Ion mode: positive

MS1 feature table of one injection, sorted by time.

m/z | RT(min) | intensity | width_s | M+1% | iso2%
165.989 | 10.55 | 1.2e1 | 5 | - | -
184.989 | 10.56 | 2.4e1 | 4 | - | -
186.961 | 10.56 | 2.3e1 | 5 | - | -
111.984 | 10.56 | 1.4e1 | 19 | - | -
127.971 | 10.56 | 5.1e0 | 6 | - | -
412.191 | 10.57 | 5.1e0 | 6 | - | -
182.986 | 10.59 | 3.8e1 | 4 | - | -
115.965 | 10.59 | 2.0e1 | 4 | - | -
492.273 | 10.59 | 1.9e1 | 8 | - | -
140.951 | 10.59 | 9.4e0 | 4 | - | -
164.001 | 10.59 | 5.1e0 | 4 | - | -
100.512 | 10.60 | 3.1e1 | 7 | - | -
100.013 | 10.60 | 9.1e0 | 4 | - | -
153.984 | 10.60 | 1.0e1 | 4 | - | -
477.279 | 10.61 | 3.0e1 | 7 | - | -
595.278 | 10.61 | 6.1e0 | 6 | - | -
158.000 | 10.62 | 8.1e0 | 3 | - | -
413.236 | 10.62 | 5.4e0 | 6 | - | -
367.145 | 10.63 | 2.0e1 | 4 | - | -
335.263 | 10.63 | 1.9e1 | 5 | - | -
185.989 | 10.63 | 1.4e1 | 5 | - | -
102.037 | 10.63 | 5.4e0 | 4 | - | -
140.999 | 10.65 | 1.3e1 | 8 | - | -
165.988 | 10.65 | 8.5e0 | 4 | - | -
153.990 | 10.66 | 6.1e0 | 4 | - | -
128.954 | 10.67 | 3.3e1 | 41 | - | -
101.071 | 10.68 | 1.3e1 | 2 | - | -
452.235 | 10.68 | 1.1e1 | 5 | - | -
476.278 | 10.69 | 4.3e1 | 3 | - | -
182.985 | 10.69 | 3.6e1 | 4 | - | -
112.956 | 10.69 | 9.1e0 | 5 | - | -
139.962 | 10.69 | 7.1e0 | 5 | - | -
114.974 | 10.70 | 7.1e0 | 7 | - | -
694.406 | 10.71 | 3.2e1 | 3 | - | -
102.133 | 10.71 | 6.1e0 | 5 | - | -
155.000 | 10.71 | 2.9e1 | 4 | - | -
111.521 | 10.72 | 1.8e1 | 3 | - | -
519.325 | 10.73 | 4.1e1 | 5 | - | -
102.094 | 10.73 | 2.2e1 | 30 | - | -
158.004 | 10.73 | 1.0e1 | 5 | - | -
142.963 | 10.73 | 7.1e0 | 4 | - | -
699.359 | 10.74 | 2.7e1 | 13 | - | -
101.513 | 10.74 | 6.1e0 | 4 | - | -
143.962 | 10.75 | 2.4e1 | 9 | - | -
241.890 | 10.75 | 2.1e1 | 8 | - | -
367.142 | 10.75 | 1.7e1 | 5 | - | -
115.971 | 10.76 | 2.2e1 | 10 | - | -
731.301 | 10.76 | 1.2e1 | 4 | - | -
154.995 | 10.77 | 3.1e1 | 4 | - | -
101.508 | 10.77 | 5.1e0 | 9 | - | -
169.978 | 10.80 | 1.1e1 | 3 | - | -
100.015 | 10.80 | 1.1e1 | 4 | - | -
186.962 | 10.81 | 3.3e1 | 8 | - | -
139.991 | 10.82 | 3.2e1 | 6 | - | -
185.983 | 10.82 | 7.1e0 | 5 | - | -
165.990 | 10.82 | 1.3e1 | 7 | - | -
577.274 | 10.82 | 1.2e1 | 9 | - | -
130.016 | 10.82 | 6.1e0 | 3 | - | -
130.969 | 10.86 | 2.3e1 | 8 | - | -
102.035 | 10.86 | 5.1e0 | 12 | - | -
241.893 | 10.87 | 2.1e1 | 5 | - | -
184.990 | 10.87 | 2.0e1 | 5 | - | -
102.509 | 10.87 | 5.1e0 | 5 | - | -
519.335 | 10.88 | 4.1e1 | 5 | - | -
182.200 | 10.88 | 5.1e0 | 5 | - | -
182.995 | 10.89 | 3.1e1 | 7 | - | -
184.993 | 10.89 | 2.5e1 | 19 | - | -
112.520 | 10.89 | 1.7e1 | 14 | - | -
492.264 | 10.89 | 9.1e0 | 4 | - | -
169.982 | 10.89 | 8.1e0 | 3 | - | -
111.982 | 10.93 | 1.4e1 | 3 | - | -
112.964 | 10.93 | 1.3e1 | 7 | - | -
595.285 | 10.93 | 5.1e0 | 4 | - | -
185.996 | 10.94 | 9.1e0 | 4 | - | -
169.980 | 10.96 | 1.4e1 | 11 | - | -
114.966 | 10.96 | 5.1e0 | 4 | - | -
277.218 | 10.98 | 3.8e1 | 4 | - | -
241.887 | 10.98 | 2.0e1 | 4 | - | -
158.968 | 10.99 | 4.5e1 | 5 | - | -
505.261 | 10.99 | 2.3e1 | 8 | - | -
145.964 | 10.99 | 1.2e1 | 4 | - | -
101.509 | 10.99 | 8.1e0 | 7 | - | -
140.994 | 11.00 | 1.6e1 | 5 | - | -
100.012 | 11.00 | 1.1e1 | 9 | - | -
143.962 | 11.01 | 2.0e1 | 4 | - | -
469.225 | 11.01 | 7.2e0 | 5 | - | -
114.971 | 11.01 | 7.1e0 | 5 | - | -
101.012 | 11.01 | 6.1e0 | 12 | - | -
102.132 | 11.01 | 6.1e0 | 4 | - | -
184.994 | 11.02 | 2.7e1 | 4 | - | -
186.957 | 11.02 | 1.9e1 | 5 | - | -
113.017 | 11.02 | 1.7e1 | 10 | - | -
282.908 | 11.02 | 5.1e0 | 4 | - | -
100.511 | 11.03 | 3.6e1 | 27 | - | -
115.967 | 11.03 | 2.3e1 | 10 | - | -
112.518 | 11.04 | 1.7e1 | 4 | - | -
112.961 | 11.04 | 9.1e0 | 6 | - | -
114.019 | 11.04 | 5.3e0 | 7 | - | -
126.975 | 11.04 | 5.1e0 | 6 | - | -
185.994 | 11.05 | 1.3e1 | 6 | - | -
117.964 | 11.06 | 1.6e1 | 6 | - | -
101.076 | 11.06 | 1.5e1 | 5 | - | -
158.966 | 11.07 | 4.5e1 | 8 | - | -
139.989 | 11.07 | 3.9e1 | 19 | - | -
581.278 | 11.07 | 1.1e1 | 8 | - | -
130.010 | 11.07 | 6.5e0 | 4 | - | -
184.988 | 11.09 | 3.2e1 | 8 | - | -
637.199 | 11.09 | 9.1e0 | 4 | - | -
114.974 | 11.09 | 8.6e0 | 7 | - | -
125.965 | 11.09 | 7.1e0 | 7 | - | -
334.254 | 11.09 | 1.9e1 | 2 | - | -
112.521 | 11.09 | 1.6e1 | 5 | - | -
633.188 | 11.10 | 1.3e1 | 5 | - | -
277.218 | 11.11 | 3.6e1 | 6 | - | -
479.304 | 11.11 | 2.7e1 | 6 | - | -
102.092 | 11.13 | 1.5e1 | 23 | - | -
112.966 | 11.13 | 1.0e1 | 5 | - | -
636.234 | 11.13 | 6.1e0 | 3 | - | -
337.275 | 11.14 | 1.4e1 | 7 | - | -
101.505 | 11.14 | 7.1e0 | 4 | - | -
102.096 | 11.15 | 1.5e1 | 4 | - | -
102.133 | 11.15 | 4.8e0 | 4 | - | -
130.968 | 11.16 | 2.2e1 | 4 | - | -
163.991 | 11.16 | 7.1e0 | 6 | - | -
182.991 | 11.17 | 2.9e1 | 6 | - | -
334.248 | 11.17 | 1.6e1 | 4 | - | -
243.895 | 11.18 | 1.6e1 | 5 | - | -
101.076 | 11.18 | 1.4e1 | 5 | - | -
452.241 | 11.18 | 1.4e1 | 6 | - | -
100.015 | 11.18 | 7.1e0 | 6 | - | -
527.221 | 11.18 | 7.0e0 | 5 | - | -
635.195 | 11.19 | 2.3e1 | 4 | - | -
115.966 | 11.20 | 2.0e1 | 8 | - | -
185.986 | 11.20 | 1.2e1 | 8 | - | -
155.001 | 11.20 | 2.8e1 | 11 | - | -
523.278 | 11.20 | 1.8e1 | 3 | - | -
158.966 | 11.21 | 4.3e1 | 19 | - | -
158.007 | 11.21 | 9.1e0 | 5 | - | -
144.988 | 11.22 | 1.0e1 | 4 | - | -
184.991 | 11.23 | 2.4e1 | 6 | - | -
527.237 | 11.23 | 1.6e1 | 7 | - | -
537.311 | 11.23 | 1.5e1 | 8 | - | -
172.001 | 11.23 | 8.0e0 | 4 | - | -
110.021 | 11.24 | 3.8e1 | 110 | - | -
101.508 | 11.24 | 7.4e0 | 2 | - | -
559.177 | 11.25 | 1.1e1 | 4 | - | -
287.646 | 11.25 | 7.1e0 | 5 | - | -
497.303 | 11.26 | 1.8e1 | 5 | - | -
505.257 | 11.26 | 2.6e1 | 6 | - | -
113.018 | 11.27 | 2.1e1 | 7 | - | -
112.519 | 11.28 | 2.2e1 | 11 | - | -
137.967 | 11.29 | 5.1e0 | 5 | - | -
561.174 | 11.31 | 1.4e1 | 8 | - | -
287.630 | 11.31 | 7.1e0 | 4 | - | -
117.967 | 11.31 | 9.2e0 | 4 | - | -
113.016 | 11.32 | 1.8e1 | 8 | - | -
488.262 | 11.34 | 2.8e1 | 4 | - | -
143.964 | 11.34 | 2.8e1 | 12 | - | -
633.201 | 11.34 | 1.5e1 | 5 | - | -
596.312 | 11.35 | 9.1e0 | 5 | - | -
140.998 | 11.36 | 1.9e1 | 3 | - | -
156.992 | 11.36 | 6.2e0 | 4 | - | -
102.036 | 11.37 | 5.4e0 | 6 | - | -
117.960 | 11.37 | 1.3e1 | 4 | - | -
559.184 | 11.37 | 1.0e1 | 4 | - | -
336.259 | 11.39 | 2.1e1 | 8 | - | -
155.001 | 11.40 | 2.4e1 | 3 | - | -
452.246 | 11.40 | 2.2e1 | 8 | - | -
261.221 | 11.40 | 1.6e1 | 7 | - | -
139.990 | 11.42 | 3.4e1 | 4 | - | -
635.201 | 11.42 | 2.5e1 | 2 | - | -
288.631 | 11.42 | 1.2e1 | 6 | - | -
111.986 | 11.42 | 1.1e1 | 3 | - | -
620.247 | 11.42 | 6.1e0 | 3 | - | -
186.982 | 11.42 | 3.0e1 | 4 | - | -
163.998 | 11.43 | 6.0e0 | 5 | - | -
488.260 | 11.44 | 1.8e1 | 5 | - | -
112.968 | 11.44 | 1.0e1 | 11 | - | -
460.282 | 11.44 | 7.1e0 | 4 | - | -
101.510 | 11.44 | 6.1e0 | 2 | - | -
169.986 | 11.45 | 8.1e0 | 11 | - | -
333.247 | 11.46 | 2.6e1 | 3 | - | -
158.002 | 11.46 | 6.1e0 | 3 | - | -
497.319 | 11.48 | 1.9e1 | 8 | - | -
288.638 | 11.48 | 5.1e0 | 3 | - | -
166.001 | 11.48 | 8.5e0 | 6 | - | -
337.286 | 11.49 | 2.6e1 | 4 | - | -
546.361 | 11.49 | 8.0e0 | 4 | - | -
532.353 | 11.50 | 1.8e1 | 5 | - | -
413.220 | 11.50 | 1.0e1 | 4 | - | -
102.091 | 11.51 | 1.6e1 | 2 | - | -
309.206 | 11.51 | 7.1e0 | 4 | - | -
110.523 | 11.51 | 6.1e0 | 15 | - | -
482.313 | 11.51 | 5.1e0 | 3 | - | -
117.961 | 11.52 | 1.3e1 | 5 | - | -
580.283 | 11.52 | 6.1e0 | 4 | - | -
262.230 | 11.53 | 5.1e0 | 5 | - | -
139.989 | 11.53 | 3.6e1 | 5 | - | -
154.997 | 11.53 | 2.7e1 | 4 | - | -
101.007 | 11.53 | 5.1e0 | 4 | - | -
